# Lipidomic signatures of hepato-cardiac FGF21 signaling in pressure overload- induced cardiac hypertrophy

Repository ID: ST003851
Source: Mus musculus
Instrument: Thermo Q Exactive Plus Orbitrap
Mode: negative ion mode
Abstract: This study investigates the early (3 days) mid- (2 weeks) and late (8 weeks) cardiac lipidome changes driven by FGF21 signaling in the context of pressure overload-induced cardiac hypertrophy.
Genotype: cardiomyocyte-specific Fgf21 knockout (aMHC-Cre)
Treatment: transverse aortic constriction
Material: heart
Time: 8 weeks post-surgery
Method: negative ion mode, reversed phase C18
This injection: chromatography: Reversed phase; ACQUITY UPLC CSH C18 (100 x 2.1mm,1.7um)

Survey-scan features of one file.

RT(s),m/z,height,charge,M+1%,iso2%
492,920.5596,6.3e4,-,-,-
493,808.5883,1.9e5,-,-,-
493,952.5080,1.6e5,-,-,-
493,851.5642,1.6e5,1,29,-
493,219.1132,9.0e4,-,-,-
493,230.9312,8.8e4,-,-,-
493,196.8780,7.6e4,-,-,-
494,862.5607,7.5e4,-,-,-
494,212.9972,7.3e4,-,-,-
495,835.5700,1.1e5,-,-,-
496,161.8843,3.2e5,-,-,-
496,859.5880,2.3e5,-,-,-
496,827.6287,1.7e5,1,53,-
496,843.5934,1.4e5,-,-,-
496,909.4590,1.2e5,1,53,-
496,863.5656,8.3e4,-,-,-
496,230.9879,8.1e4,-,-,-
496,742.6320,7.6e4,-,-,-
496,305.0230,7.5e4,-,-,-
496,159.0551,6.2e4,-,-,-
497,156.9797,8.3e4,-,-,-
497,245.0040,6.6e4,-,-,-
497,864.6124,6.6e4,-,-,-
497,599.5010,3.0e5,1,34,-
497,762.6009,1.6e5,-,-,-
497,696.4881,7.5e4,-,-,-
497,714.3862,7.3e4,-,-,-
497,497.0245,7.1e4,-,-,-
497,301.0114,6.0e4,-,-,-
498,164.8942,2.7e5,-,-,-
498,838.5969,1.3e5,1,61,-
498,178.8575,1.1e5,-,-,-
498,200.9971,8.8e4,-,-,-
498,876.4498,8.6e4,1,83,-
498,174.9549,8.4e4,-,-,-
498,399.0099,6.3e4,-,-,-
498,655.0410,6.1e4,-,-,-
499,936.4100,1.1e5,-,-,-
499,202.9928,9.0e4,-,-,-
499,850.5971,8.7e4,-,-,-
499,229.0088,7.8e4,-,-,-
499,267.0063,6.8e4,-,-,-
499,587.0360,6.8e4,-,-,-
499,591.0277,6.5e4,-,-,-
499,264.9907,6.4e4,-,-,-
499,601.0305,6.0e4,-,-,-
499,763.5384,1.6e5,-,-,-
499,1002.5224,1.2e5,-,-,-
499,938.4098,1.2e5,1,51,53
499,937.4116,1.1e5,-,-,-
499,935.4109,9.3e4,-,-,-
499,527.0349,7.4e4,-,-,-
500,860.4544,2.9e5,1,67,-
500,413.0257,8.4e4,-,-,-
500,267.0096,8.0e4,-,-,-
500,565.0486,7.3e4,-,-,-
500,941.4728,7.1e4,-,-,-
501,808.5505,1.7e5,1,49,-
501,178.8575,1.7e5,-,-,-
501,824.4538,1.4e5,-,-,-
501,197.0022,8.8e4,-,-,-
502,871.5824,2.7e5,-,-,-
502,1003.5220,2.1e5,1,66,-
502,968.5696,2.0e5,-,-,-
502,844.5642,2.0e5,-,-,-
502,381.0196,9.1e4,-,-,-
502,787.5496,9.1e4,-,-,-
502,207.0042,7.6e4,-,-,-
502,623.0537,7.4e4,-,-,-
502,211.8492,6.9e4,-,-,-
502,535.0218,6.8e4,-,-,-
502,653.0444,6.0e4,-,-,-
502,182.8604,1.0e5,-,-,-
502,303.2329,6.7e4,-,-,-
502,923.5821,6.6e4,-,-,-
502,180.8546,6.5e4,-,-,-
502,279.1636,6.1e4,-,-,-
502,517.0314,6.1e4,-,-,-
503,862.5966,1.3e5,-,-,-
503,541.0503,9.1e4,-,-,-
503,583.0397,6.9e4,-,-,-
503,269.0022,6.0e4,-,-,-
504,969.5730,1.5e5,-,-,-
504,178.8574,2.2e5,-,-,-
504,387.0261,1.3e5,-,-,-
504,176.8578,1.1e5,-,-,-
504,187.0963,1.1e5,-,-,-
504,285.0002,1.0e5,-,-,-
504,206.8497,9.3e4,-,-,-
504,825.4580,7.6e4,-,-,-
505,804.5550,2.3e5,-,-,-
505,786.5462,1.7e5,-,-,-
505,582.5294,9.9e4,-,-,-
506,940.4711,2.5e5,-,-,-
506,972.4288,1.5e5,-,-,-
506,365.0244,8.6e4,-,-,-
506,577.0314,7.7e4,-,-,-
506,403.0215,7.4e4,-,-,-
507,235.0029,7.6e4,-,-,-
507,539.0347,7.2e4,-,-,-
507,317.0064,6.9e4,-,-,-
507,210.8477,1.0e5,-,-,-
507,349.0129,9.9e4,-,-,-
508,248.9729,1.5e5,-,-,-
508,767.5437,1.5e5,-,-,-
508,922.4549,1.4e5,-,-,-
509,789.8091,1.9e5,-,-,-
509,835.5707,1.4e5,-,-,-
509,913.5823,1.3e5,-,-,-
509,250.9945,9.1e4,-,-,-
510,795.5539,2.3e5,-,-,-
510,283.2641,1.7e5,-,-,-
510,331.0223,9.7e4,-,-,-
511,791.2678,2.1e5,-,-,-
511,463.0223,1.0e5,-,-,-
512,789.8165,1.9e5,-,-,-
512,791.2765,1.8e5,-,-,-
512,309.1741,1.1e5,-,-,-
512,889.4747,2.3e5,-,-,-
512,327.2329,1.9e5,-,-,-
512,820.5846,1.9e5,-,-,-
512,445.0313,1.6e5,-,-,-
512,413.0252,9.5e4,-,-,-
512,267.0065,7.5e4,-,-,-
513,858.5275,1.8e5,-,-,-
513,449.0071,1.1e5,-,-,-
514,938.4709,2.7e5,-,-,-
515,176.8578,1.5e5,-,-,-
515,513.0192,8.2e4,-,-,-
515,802.6176,1.7e5,-,-,-
515,391.2262,1.2e5,-,-,-
515,859.5316,1.1e5,-,-,-
515,210.8470,1.1e5,-,-,-
516,177.8588,2.6e5,-,-,-
516,917.4842,2.1e5,-,-,-
516,916.4814,2.0e5,-,-,-
516,182.8554,1.3e5,-,-,-
516,730.6190,1.1e5,-,-,-
516,212.9973,7.9e4,-,-,-
516,527.0347,7.7e4,-,-,-
516,511.0401,7.6e4,-,-,-
516,333.8564,7.2e4,-,-,-
516,595.0226,6.5e4,-,-,-
517,180.8584,3.8e5,-,-,-
517,200.8580,2.8e5,-,-,-
517,178.8577,2.7e5,-,-,-
517,174.8597,2.2e5,-,-,-
517,212.8486,2.2e5,-,-,-
517,246.8236,1.9e5,-,-,-
517,182.8605,1.6e5,-,-,-
517,210.8479,1.6e5,-,-,-
517,179.8589,1.4e5,-,-,-
517,209.8489,1.3e5,-,-,-
517,176.8583,1.2e5,-,-,-
517,267.0098,1.0e5,-,-,-
517,214.8458,9.6e4,-,-,-
517,849.4574,9.3e4,-,-,-
517,180.8548,8.6e4,-,-,-
517,179.8559,8.1e4,-,-,-
517,245.0041,7.8e4,-,-,-
517,299.0161,6.6e4,-,-,-
517,551.0335,6.5e4,-,-,-
517,356.9993,6.4e4,-,-,-
517,587.0357,6.0e4,-,-,-
518,700.5295,3.2e5,1,55,-
518,244.8228,1.2e5,-,-,-
518,206.8500,1.1e5,-,-,-
518,243.8240,9.3e4,-,-,-
518,850.5614,9.2e4,-,-,-
518,419.2575,8.4e4,-,-,-
518,214.8507,8.3e4,-,-,-
518,875.4763,8.2e4,-,-,-
518,150.8883,7.5e4,-,-,-
518,248.8256,6.3e4,-,-,-
518,495.0285,6.2e4,-,-,-
518,1003.5226,6.2e4,-,-,-
518,897.5978,6.2e4,-,-,-
519,860.5908,2.2e5,1,32,-
519,763.6044,1.2e5,-,-,-
519,906.6240,1.1e5,-,-,-
519,242.9056,1.1e5,-,-,-
519,737.5330,9.9e4,-,-,-
519,840.6228,6.7e4,-,-,-
520,819.5762,2.7e5,-,-,-
520,843.5934,1.6e5,-,-,-
520,575.0529,6.3e4,-,-,-
521,736.5297,2.0e5,-,-,-
521,789.6141,1.0e5,-,-,-
521,241.0102,8.5e4,-,-,-
522,777.6137,2.8e5,1,62,-
522,625.5166,8.8e4,-,-,-
522,162.8872,7.2e4,-,-,-
522,742.6325,7.1e4,-,-,-
523,767.5434,2.1e5,1,30,-
523,176.8865,8.1e4,-,-,-
523,187.0965,6.9e4,-,-,-
523,308.9979,6.8e4,-,-,-
524,201.9400,3.5e5,-,-,-
524,838.5971,1.7e5,1,60,-
524,784.5503,1.2e5,1,32,-
524,305.0231,7.6e4,-,-,-
524,315.0077,7.5e4,-,-,-
524,333.0185,7.2e4,-,-,-
524,563.0336,6.1e4,-,-,-
525,762.5453,3.0e5,1,50,-
525,726.5464,1.1e5,1,43,-
525,675.0471,7.0e4,-,-,-
525,597.0556,6.6e4,-,-,-
525,371.0151,6.3e4,-,-,-
525,206.9417,2.3e5,-,-,-
525,945.5725,1.5e5,-,-,-
525,792.5774,1.2e5,1,53,-
525,233.9303,9.8e4,-,-,-
525,175.8877,7.6e4,-,-,-
526,200.9392,2.0e5,-,-,-
526,236.9299,1.3e5,-,-,-
526,161.8883,7.5e4,-,-,-
526,234.9996,7.3e4,-,-,-
526,519.0269,6.5e4,-,-,-
526,772.5779,6.5e4,-,-,-
527,202.9388,3.8e5,-,-,-
527,158.8848,2.8e5,-,-,-
527,899.5831,7.4e4,-,-,-
527,279.2331,6.4e4,-,-,-
528,161.8844,4.3e5,-,-,-
528,188.8866,4.3e5,-,-,-
528,198.9409,3.2e5,-,-,-
528,944.5697,2.4e5,-,-,-
528,820.5644,2.1e5,1,56,34
528,157.8841,1.9e5,-,-,-
528,216.8789,1.8e5,-,-,-
528,178.8873,1.2e5,-,-,-
528,230.9312,9.4e4,-,-,-
528,583.0400,7.4e4,-,-,-
528,483.0456,7.0e4,-,-,-
528,258.0076,6.8e4,-,-,-
528,212.9972,6.5e4,-,-,-
528,589.0320,6.4e4,-,-,-
528,449.0239,6.2e4,-,-,-
529,158.8919,3.4e5,-,-,-
529,847.5826,2.6e5,1,49,-
529,203.9402,2.2e5,-,-,-
529,978.5235,2.1e5,-,-,-
529,778.5401,2.1e5,1,49,-
529,355.0203,1.1e5,-,-,-
529,164.8879,1.0e5,-,-,-
529,373.0109,9.7e4,-,-,-
529,387.0270,9.1e4,-,-,-
529,202.9929,7.5e4,-,-,-
529,197.0022,7.4e4,-,-,-
529,365.0247,7.0e4,-,-,-
529,172.8886,6.2e4,-,-,-
530,979.5229,2.9e5,1,58,23
530,898.5809,1.3e5,-,-,-
530,423.0081,7.1e4,-,-,-
531,155.8858,2.6e5,-,-,-
531,501.0363,7.0e4,-,-,-
531,218.8773,9.9e4,-,-,-
531,234.9292,9.5e4,-,-,-
531,487.0207,6.5e4,-,-,-
532,401.0059,8.1e4,-,-,-
532,795.5747,6.9e4,-,-,-
532,397.0309,6.2e4,-,-,-
532,515.0517,6.0e4,-,-,-
532,207.0043,6.0e4,-,-,-
532,651.0287,6.0e4,-,-,-
533,419.0330,8.4e4,-,-,-
533,230.9879,6.9e4,-,-,-
533,541.0310,6.0e4,-,-,-
533,804.5563,3.4e5,1,57,16
533,259.0010,1.1e5,-,-,-
533,339.0085,8.1e4,-,-,-
533,206.9719,6.8e4,-,-,-
533,218.1293,6.2e4,-,-,-
534,186.9978,1.1e5,-,-,-
534,180.9724,1.0e5,-,-,-
534,283.0012,8.9e4,-,-,-
534,154.9729,8.9e4,-,-,-
534,437.0234,8.1e4,-,-,-
534,369.0362,7.8e4,-,-,-
534,235.9305,6.3e4,-,-,-
535,226.9942,7.4e4,-,-,-
536,342.8556,8.8e4,-,-,-
536,337.0298,8.2e4,-,-,-
536,230.9881,7.9e4,-,-,-
536,341.8578,7.0e4,-,-,-
536,307.0023,6.8e4,-,-,-
536,162.9977,6.2e4,-,-,-
537,192.9885,8.2e4,-,-,-
537,289.0117,6.8e4,-,-,-
537,543.0466,6.6e4,-,-,-
538,273.0168,1.0e5,-,-,-
538,341.0041,9.3e4,-,-,-
538,515.0150,7.4e4,-,-,-
538,469.0295,7.3e4,-,-,-
538,455.0143,7.0e4,-,-,-
538,617.0254,6.9e4,-,-,-
538,385.0117,6.2e4,-,-,-
539,750.5456,2.9e5,1,46,-
539,178.8574,1.4e5,-,-,-
539,533.0424,7.9e4,-,-,-
539,353.0247,7.1e4,-,-,-
539,447.0277,7.0e4,-,-,-
539,421.0122,6.1e4,-,-,-
540,210.8476,1.4e5,-,-,-
540,351.0090,8.7e4,-,-,-
540,608.5271,6.1e4,-,-,-
541,212.9973,7.2e4,-,-,-
542,297.1466,6.9e4,-,-,-
542,513.0193,6.8e4,-,-,-
542,509.0443,6.7e4,-,-,-
542,712.5293,6.4e4,-,-,-
543,174.8598,3.4e5,-,-,-
543,182.8605,2.1e5,-,-,-
543,211.8492,1.3e5,-,-,-
543,621.0382,7.6e4,-,-,-
543,541.0507,6.2e4,-,-,-
543,641.0451,6.1e4,-,-,-
543,182.9864,6.1e4,-,-,-
544,176.8581,1.8e5,-,-,-
544,627.0290,6.5e4,-,-,-
544,331.0226,6.2e4,-,-,-
544,217.0087,6.0e4,-,-,-
545,834.5281,2.2e5,-,-,-
545,747.6172,7.4e4,-,-,-
545,367.0041,7.1e4,-,-,-
545,545.0257,6.9e4,-,-,-
545,577.0320,6.5e4,-,-,-
545,481.3328,6.4e4,-,-,-
545,445.0318,6.2e4,-,-,-
545,639.0296,6.0e4,-,-,-
545,609.0384,6.0e4,-,-,-
545,914.4712,2.6e5,-,-,-
545,179.8590,2.4e5,-,-,-
545,864.4707,2.1e5,1,61,-
545,463.0226,8.9e4,-,-,-
545,481.0131,6.4e4,-,-,-
545,591.0477,6.3e4,-,-,-
545,569.0242,6.2e4,-,-,-
546,178.8577,4.0e5,-,-,-
546,882.4605,3.1e5,1,53,25
546,210.8478,2.1e5,-,-,-
546,325.1807,1.6e5,-,-,-
546,180.8549,1.6e5,-,-,-
546,917.4736,1.3e5,-,-,-
546,567.0282,7.6e4,-,-,-
546,317.0065,6.7e4,-,-,-
546,285.0005,6.1e4,-,-,-
547,181.0859,8.1e4,-,-,-
547,214.8457,1.2e5,-,-,-
547,603.0477,6.2e4,-,-,-
549,835.5307,1.0e5,-,-,-
549,601.0311,6.3e4,-,-,-
549,801.5654,2.1e5,1,50,-
549,413.0258,7.7e4,-,-,-
549,399.0102,7.5e4,-,-,-
549,810.5663,7.5e4,1,61,-
549,465.0179,7.2e4,-,-,-
549,187.0966,6.1e4,-,-,-
550,177.8589,3.9e5,-,-,-
550,209.8490,2.1e5,-,-,-
550,176.8583,1.9e5,-,-,-
550,182.8555,1.8e5,-,-,-
550,207.8778,1.5e5,-,-,-
550,179.8560,1.3e5,-,-,-
550,208.8484,1.0e5,-,-,-
550,181.8562,8.2e4,-,-,-
550,874.4708,8.0e4,1,55,-
550,211.8462,7.5e4,-,-,-
550,529.0309,7.0e4,-,-,-
550,637.0324,6.8e4,-,-,-
550,539.0349,6.3e4,-,-,-
550,623.0542,6.2e4,-,-,-
551,214.8507,1.5e5,-,-,-
551,967.4374,9.0e4,1,95,71
551,184.8576,7.9e4,-,-,-
551,212.8450,6.7e4,-,-,-
551,277.0106,6.0e4,-,-,-
551,892.4813,4.0e5,1,64,20
551,212.8486,3.0e5,-,-,-
551,206.8499,1.8e5,-,-,-
551,970.4370,1.1e5,1,51,51
551,214.9930,7.7e4,-,-,-
551,236.9953,6.4e4,-,-,-
551,487.0206,6.3e4,-,-,-
551,203.8774,6.0e4,-,-,-
552,336.8563,2.9e5,-,-,-
552,584.5265,1.6e5,1,40,-
552,205.8770,9.5e4,-,-,-
552,201.8791,9.3e4,-,-,-
552,579.0278,7.4e4,-,-,-
552,455.0142,6.3e4,-,-,-
552,202.9929,6.3e4,-,-,-
553,244.8229,3.9e5,-,-,-
553,240.8250,3.3e5,-,-,-
553,941.4851,2.1e5,1,67,24
553,333.8567,1.8e5,-,-,-
553,330.8576,1.7e5,-,-,-
553,332.8560,1.3e5,-,-,-
553,204.8781,1.1e5,-,-,-
